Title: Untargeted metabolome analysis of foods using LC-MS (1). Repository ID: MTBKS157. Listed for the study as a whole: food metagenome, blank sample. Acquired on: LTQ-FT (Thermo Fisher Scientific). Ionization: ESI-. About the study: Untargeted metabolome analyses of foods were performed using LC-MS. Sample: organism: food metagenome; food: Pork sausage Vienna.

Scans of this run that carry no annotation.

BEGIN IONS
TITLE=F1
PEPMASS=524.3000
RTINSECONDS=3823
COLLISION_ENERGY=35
437.390 100
464.469 62
488.098 24
506.203 22
486.003 12
428.300 10
492.399 8
409.974 8
479.090 6
478.079 4
315.204 4
473.885 4
311.093 4
434.207 4
510.268 3
479.985 3
152.894 3
300.333 3
448.351 3
470.737 3
396.159 2
457.142 2
507.123 2
221.838 2
466.423 2
392.161 2
468.137 2
450.388 2
298.187 2
489.172 2
362.789 2
320.376 1
353.352 1
369.428 1
241.008 1
411.043 1
END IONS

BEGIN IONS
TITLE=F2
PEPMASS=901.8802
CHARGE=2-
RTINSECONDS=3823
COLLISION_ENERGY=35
1497.628 100
1513.630 68
1498.634 44
880.501 40
1514.545 27
1206.200 25
795.483 15
1499.306 15
306.085 15
1295.420 14
689.313 13
791.389 12
1277.467 12
827.739 12
792.060 12
290.186 11
808.825 11
856.169 11
659.411 9
843.738 9
1500.070 9
662.369 8
530.422 7
865.537 7
839.508 7
785.082 7
769.391 6
1481.942 6
1479.600 5
778.783 5
887.876 5
705.112 5
593.849 5
884.947 5
548.258 4
1515.647 4
END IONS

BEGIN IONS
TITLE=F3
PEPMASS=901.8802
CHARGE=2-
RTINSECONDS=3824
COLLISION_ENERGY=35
1497.554 100
1513.641 82
792.102 53
1498.787 49
842.311 36
880.701 34
1206.648 31
289.838 29
756.587 25
1276.690 25
879.974 22
1478.842 22
692.582 21
866.804 20
748.927 19
886.516 18
987.752 17
811.294 13
680.990 13
1514.561 12
1470.603 12
784.137 12
689.392 11
623.386 9
869.271 7
863.850 7
1304.541 6
857.210 4
END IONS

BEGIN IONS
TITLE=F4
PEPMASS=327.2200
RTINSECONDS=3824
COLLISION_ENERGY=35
309.197 100
312.211 27
283.303 24
291.232 22
171.014 18
169.057 13
241.127 13
310.694 12
157.118 9
295.246 9
281.086 9
223.165 8
195.128 7
255.263 7
236.737 6
243.108 6
211.072 6
259.253 5
299.350 5
239.129 5
263.125 5
186.990 5
209.084 4
284.347 4
201.115 3
313.170 3
254.130 3
184.995 3
269.234 3
197.058 3
204.756 3
289.247 3
185.840 3
249.052 2
114.996 2
231.147 2
END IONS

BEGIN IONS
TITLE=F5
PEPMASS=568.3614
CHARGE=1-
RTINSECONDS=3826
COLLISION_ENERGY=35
508.394 100
END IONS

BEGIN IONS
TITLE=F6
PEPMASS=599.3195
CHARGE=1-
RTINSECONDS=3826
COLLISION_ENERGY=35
284.356 100
420.327 61
283.292 58
241.144 47
315.129 40
419.310 24
316.089 22
242.027 16
421.304 6
555.089 6
223.081 6
317.103 4
583.012 2
557.698 2
584.200 2
563.104 2
586.223 2
437.252 2
546.361 2
243.033 1
587.315 1
495.547 1
223.926 1
564.010 1
505.538 1
END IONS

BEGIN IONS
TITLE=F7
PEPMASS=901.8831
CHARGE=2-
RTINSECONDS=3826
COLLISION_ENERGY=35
1497.711 100
1513.603 60
1498.600 45
770.960 37
509.236 25
828.166 24
1206.553 24
856.795 22
1514.600 17
497.236 15
883.747 15
629.214 14
719.924 14
291.214 13
842.347 13
808.400 12
306.244 11
432.388 11
715.443 11
606.828 11
290.154 10
783.698 10
745.050 9
778.648 9
847.929 8
765.984 7
1320.939 6
689.552 4
599.362 4
751.294 4
378.371 4
1495.302 4
377.023 3
646.988 3
813.471 3
817.308 3
END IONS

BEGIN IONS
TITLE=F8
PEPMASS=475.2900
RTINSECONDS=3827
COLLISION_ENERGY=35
457.328 100
313.358 94
295.258 54
440.342 22
429.176 21
387.425 18
182.868 13
439.113 13
461.438 10
460.322 10
309.163 9
406.959 9
431.271 8
296.348 8
430.173 7
344.970 7
207.144 7
445.334 6
458.379 6
361.297 6
320.052 6
448.377 6
401.729 5
403.093 4
390.305 4
420.982 4
355.107 3
278.350 3
411.203 3
254.307 3
349.252 3
150.875 3
314.013 2
436.908 2
348.264 2
336.350 2
END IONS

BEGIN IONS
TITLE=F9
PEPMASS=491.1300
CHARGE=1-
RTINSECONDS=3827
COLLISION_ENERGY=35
454.194 100
455.257 67
456.253 29
445.452 11
430.525 4
452.826 4
473.157 3
447.316 3
476.207 3
399.311 3
444.451 2
420.502 2
450.413 2
419.138 2
457.438 2
217.017 1
294.911 1
299.173 1
431.504 1
477.179 1
179.046 1
326.980 1
END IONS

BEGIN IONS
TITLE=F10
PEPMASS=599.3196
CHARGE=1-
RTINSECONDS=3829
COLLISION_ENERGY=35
284.250 100
283.273 43
420.376 43
315.157 30
241.066 28
419.366 27
316.084 12
242.037 12
285.298 8
421.377 4
317.244 4
557.237 3
224.095 3
222.932 3
555.111 3
565.083 3
243.034 2
583.381 2
566.594 2
525.149 2
582.776 1
333.165 1
541.236 1
563.079 1
517.239 1
475.928 1
327.161 1
END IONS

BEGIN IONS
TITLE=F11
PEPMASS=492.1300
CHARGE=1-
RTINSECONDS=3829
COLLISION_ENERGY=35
456.252 100
454.246 52
455.170 16
295.323 12
457.209 4
445.245 3
474.152 3
448.348 3
432.221 3
446.094 3
460.200 2
430.305 2
373.782 2
285.160 2
403.192 2
476.710 2
386.194 1
200.976 1
421.382 1
447.456 1
429.495 1
399.363 1
463.235 1
391.415 1
388.123 1
277.235 1
402.411 1
END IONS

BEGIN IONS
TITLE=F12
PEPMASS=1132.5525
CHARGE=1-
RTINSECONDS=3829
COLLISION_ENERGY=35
841.622 100
942.460 9
934.551 9
1072.752 8
622.452 7
1090.741 6
1095.786 6
1012.311 5
1091.771 4
1114.837 4
825.350 4
883.403 3
380.030 3
790.683 3
1058.131 3
994.054 3
1033.434 2
1036.664 2
558.204 1
911.343 1
823.688 1
END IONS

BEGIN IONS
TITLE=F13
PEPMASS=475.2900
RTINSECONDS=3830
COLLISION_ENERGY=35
295.229 100
457.364 78
313.388 56
429.236 27
440.252 27
460.290 18
439.268 15
431.011 14
277.267 11
314.266 9
403.410 8
415.202 8
434.097 8
404.249 8
195.095 7
379.252 7
296.218 5
152.177 5
401.248 5
337.078 5
458.428 4
255.166 4
411.405 4
278.181 4
329.949 4
373.048 3
461.231 3
201.187 3
309.211 3
431.789 3
359.277 3
183.148 3
246.977 3
375.142 3
179.002 2
242.979 2
END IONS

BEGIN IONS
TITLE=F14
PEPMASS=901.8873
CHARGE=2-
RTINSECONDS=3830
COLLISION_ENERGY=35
1513.676 100
1497.784 62
1498.550 52
1206.344 36
1294.725 23
791.383 22
290.056 20
606.034 18
838.015 18
558.753 15
306.346 14
880.678 14
1207.600 13
589.340 11
842.289 10
855.879 9
756.568 9
1480.690 7
1748.655 7
583.329 7
821.544 7
413.940 7
509.429 7
1514.810 6
800.981 6
723.589 6
807.168 6
1541.533 5
661.835 5
1479.249 4
750.050 4
858.609 3
705.578 3
810.797 3
773.653 3
574.510 3
END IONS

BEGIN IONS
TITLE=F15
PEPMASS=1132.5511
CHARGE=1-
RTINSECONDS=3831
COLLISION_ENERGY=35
841.455 100
622.554 15
1114.534 12
1054.487 6
1113.621 2
869.429 1
810.098 1
END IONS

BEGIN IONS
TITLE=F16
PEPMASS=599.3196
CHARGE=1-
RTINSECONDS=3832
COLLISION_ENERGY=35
284.304 100
283.330 79
420.290 71
315.136 44
241.116 43
419.274 29
316.162 24
285.300 14
583.126 11
242.003 9
317.124 7
421.386 6
565.137 6
223.065 3
243.201 3
555.877 3
418.349 2
557.267 2
299.333 2
225.171 2
528.337 2
485.385 1
333.297 1
253.153 1
550.662 1
235.170 1
527.448 1
538.942 1
535.062 1
334.087 1
END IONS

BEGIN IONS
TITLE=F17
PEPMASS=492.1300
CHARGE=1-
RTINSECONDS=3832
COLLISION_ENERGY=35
456.205 100
454.232 45
455.251 26
448.402 8
445.470 4
473.929 4
446.369 4
420.339 4
457.203 4
432.122 3
386.284 3
295.356 2
430.312 2
461.271 2
434.007 2
404.293 2
418.207 1
442.451 1
398.412 1
306.993 1
477.203 1
196.155 1
462.056 1
170.938 1
401.443 1
END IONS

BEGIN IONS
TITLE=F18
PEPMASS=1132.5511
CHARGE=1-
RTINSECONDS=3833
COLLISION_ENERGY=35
841.451 100
842.472 73
622.475 14
623.512 6
868.461 5
912.616 4
1054.847 4
1114.406 4
964.185 3
869.646 3
934.679 3
935.411 2
1038.414 2
914.870 1
1115.833 1
698.509 1
END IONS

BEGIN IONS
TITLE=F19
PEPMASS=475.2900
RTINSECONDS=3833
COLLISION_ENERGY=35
457.329 100
295.219 100
313.339 54
439.389 27
277.263 27
431.304 20
458.326 17
415.126 15
440.158 13
429.107 11
403.167 8
389.050 6
388.239 6
460.424 6
301.204 5
448.151 5
444.879 5
437.243 5
372.305 4
407.285 3
183.090 3
432.087 3
459.146 2
321.344 2
368.401 2
269.283 2
144.971 2
161.016 2
185.061 2
171.075 2
314.382 2
251.108 2
387.282 2
416.980 2
339.262 1
295.927 1
END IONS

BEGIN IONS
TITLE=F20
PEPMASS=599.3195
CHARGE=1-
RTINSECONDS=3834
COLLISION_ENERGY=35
283.305 100
419.369 43
315.109 36
241.123 31
223.011 3
437.387 2
333.090 2
555.270 1
END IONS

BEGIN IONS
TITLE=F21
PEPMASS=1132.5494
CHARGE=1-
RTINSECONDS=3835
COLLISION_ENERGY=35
841.561 100
622.567 10
934.594 9
1114.531 3
1054.379 3
974.631 2
765.734 2
933.768 1
1072.361 1
END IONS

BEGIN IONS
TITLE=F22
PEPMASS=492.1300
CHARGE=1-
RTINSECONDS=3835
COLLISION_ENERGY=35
456.243 100
454.228 35
455.354 19
448.253 8
420.126 5
476.124 5
446.444 4
430.178 4
445.267 3
386.382 3
473.736 3
295.325 3
474.421 2
478.487 2
459.128 1
202.985 1
460.230 1
449.061 1
407.087 1
END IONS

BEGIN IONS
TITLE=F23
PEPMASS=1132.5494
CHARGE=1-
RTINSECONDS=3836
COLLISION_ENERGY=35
841.492 100
842.521 41
622.469 6
1114.628 5
934.612 5
623.615 2
1072.779 2
802.942 2
935.382 2
1042.865 2
1089.565 2
1087.968 1
955.964 1
1097.630 1
END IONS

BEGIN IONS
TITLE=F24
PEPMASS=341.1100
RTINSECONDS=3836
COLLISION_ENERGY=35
323.298 100
297.168 31
322.278 23
326.180 19
325.279 18
311.027 9
283.043 8
160.994 8
298.117 7
296.232 6
179.022 6
307.156 6
280.959 5
305.081 4
228.118 4
324.402 4
206.084 4
279.344 4
144.899 4
299.114 3
327.079 3
245.267 3
295.148 3
112.993 3
269.996 3
303.297 3
309.155 2
294.156 2
201.038 2
271.243 2
119.144 2
198.979 2
154.960 2
162.978 2
303.931 2
267.167 2
END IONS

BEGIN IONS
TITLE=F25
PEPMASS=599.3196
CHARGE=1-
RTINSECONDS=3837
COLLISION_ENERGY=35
283.286 100
419.380 34
315.098 29
241.014 28
223.033 3
437.312 2
555.192 1
554.147 1
333.066 1
END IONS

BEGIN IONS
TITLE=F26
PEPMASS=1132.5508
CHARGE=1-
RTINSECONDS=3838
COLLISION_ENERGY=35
841.505 100
842.604 67
623.273 10
1114.886 9
622.523 9
920.781 6
1089.230 5
934.084 4
912.363 4
930.638 3
649.210 3
1012.839 3
1054.623 3
766.726 2
914.443 2
1115.731 2
935.448 2
1073.636 1
994.484 1
END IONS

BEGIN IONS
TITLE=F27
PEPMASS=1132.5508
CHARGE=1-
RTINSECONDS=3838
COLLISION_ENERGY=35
842.587 100
841.603 77
843.632 54
622.301 30
912.229 14
1115.383 11
935.709 7
624.414 7
571.687 4
382.105 4
1116.624 3
894.793 3
934.566 3
870.745 3
1073.663 3
1088.028 3
664.293 3
1033.936 2
775.858 2
607.859 2
1039.541 2
978.758 1
1041.305 1
END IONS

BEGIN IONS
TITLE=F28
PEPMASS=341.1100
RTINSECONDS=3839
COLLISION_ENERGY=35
323.372 100
325.210 41
326.166 35
322.301 33
297.178 33
295.116 23
179.019 16
171.066 9
305.005 8
279.320 8
257.321 7
161.054 6
158.192 6
113.080 5
207.209 5
155.173 5
127.898 5
281.233 4
277.087 4
269.095 4
167.073 3
309.176 2
101.044 2
262.138 2
189.130 2
300.093 2
313.026 2
160.186 2
241.196 2
157.052 1
235.216 1
119.012 1
221.957 1
END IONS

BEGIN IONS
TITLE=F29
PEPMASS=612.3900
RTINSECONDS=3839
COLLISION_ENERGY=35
508.389 100
566.170 31
569.114 24
576.151 22
594.556 17
516.616 12
584.206 10
552.647 9
567.144 9
347.246 8
514.407 7
570.618 7
470.098 6
583.552 6
496.214 6
532.240 6
531.019 5
592.034 5
262.934 4
417.450 4
461.116 4
544.257 4
482.665 4
539.584 4
241.892 3
505.603 3
446.261 3
440.224 3
305.995 2
534.592 2
598.310 2
275.195 2
522.876 2
554.234 2
452.736 1
251.991 1
END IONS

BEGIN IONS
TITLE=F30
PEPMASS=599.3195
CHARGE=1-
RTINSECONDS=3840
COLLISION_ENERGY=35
283.326 100
419.388 42
315.108 36
241.080 28
223.039 3
333.178 1
END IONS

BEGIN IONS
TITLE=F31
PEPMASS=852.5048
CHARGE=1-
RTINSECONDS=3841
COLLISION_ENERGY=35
793.499 100
781.433 8
701.689 6
596.247 4
670.646 4
669.773 3
834.639 3
820.052 2
277.215 2
763.579 2
700.959 1
END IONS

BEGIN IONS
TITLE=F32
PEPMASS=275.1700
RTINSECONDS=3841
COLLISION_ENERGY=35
257.241 100
259.095 2
240.158 1
231.150 1
END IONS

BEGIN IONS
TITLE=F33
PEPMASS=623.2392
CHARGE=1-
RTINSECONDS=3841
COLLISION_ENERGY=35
460.238 100
297.204 15
486.339 13
604.890 7
577.267 5
559.794 5
605.495 5
551.362 5
591.287 4
564.942 4
519.243 3
283.152 3
555.293 3
563.118 3
585.301 2
525.360 2
545.353 2
579.216 2
595.871 2
476.377 2
412.442 2
561.312 2
608.174 1
427.492 1
522.403 1
587.364 1
468.547 1
END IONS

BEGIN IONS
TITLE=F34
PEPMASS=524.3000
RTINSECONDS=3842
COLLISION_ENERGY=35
437.428 100
492.324 32
464.471 25
488.042 16
393.421 10
484.226 10
419.389 9
452.193 9
486.120 9
505.951 8
448.379 7
385.095 6
478.819 5
509.245 5
466.221 5
470.141 4
456.007 4
370.217 3
482.153 3
474.496 3
428.237 3
401.153 3
507.020 3
364.090 2
468.465 2
338.109 2
430.510 2
479.701 2
417.193 2
328.350 2
510.510 1
439.902 1
368.357 1
494.148 1
416.232 1
240.081 1
END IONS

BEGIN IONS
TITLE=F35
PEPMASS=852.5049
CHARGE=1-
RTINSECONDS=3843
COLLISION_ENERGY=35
793.530 100
781.552 6
701.599 6
771.228 3
601.100 2
834.735 2
669.777 2
683.119 2
848.815 2
600.052 2
295.361 1
769.146 1
754.673 1
806.229 1
480.174 1
END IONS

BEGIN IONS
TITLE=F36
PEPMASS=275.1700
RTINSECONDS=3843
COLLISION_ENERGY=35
257.248 100
259.094 3
240.035 2
END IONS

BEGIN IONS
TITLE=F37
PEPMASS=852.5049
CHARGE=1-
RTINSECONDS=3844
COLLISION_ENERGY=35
793.527 100
794.402 54
688.699 6
296.259 4
781.396 4
694.459 4
815.558 3
807.363 3
240.995 2
713.391 2
774.837 2
754.751 2
357.170 2
811.737 2
391.320 2
817.703 1
596.250 1
362.709 1
834.070 1
782.589 1
END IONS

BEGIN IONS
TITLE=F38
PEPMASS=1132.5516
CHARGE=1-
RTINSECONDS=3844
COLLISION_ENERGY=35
841.493 100
842.525 99
843.627 46
966.320 31
1115.593 27
962.031 24
816.207 23
1042.334 21
898.477 19
935.446 16
869.314 13
460.783 12
1019.913 9
1089.809 9
623.522 8
970.456 5
381.306 2
END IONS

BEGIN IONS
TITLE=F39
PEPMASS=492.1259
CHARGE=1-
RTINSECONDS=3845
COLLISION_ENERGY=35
456.249 100
458.287 66
457.264 37
455.551 19
475.484 12
476.278 11
449.191 8
421.086 7
450.099 7
479.195 6
387.277 6
462.184 6
365.241 4
436.190 4
255.079 3
290.281 3
480.179 2
326.040 2
459.427 2
406.297 2
401.124 2
296.236 2
333.383 2
447.410 2
450.847 1
417.427 1
368.385 1
438.497 1
175.144 1
386.361 1
440.147 1
478.233 1
434.441 1
407.991 1
463.319 1
419.391 1
END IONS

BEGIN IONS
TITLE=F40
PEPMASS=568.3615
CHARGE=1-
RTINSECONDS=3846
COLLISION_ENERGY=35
508.382 100
END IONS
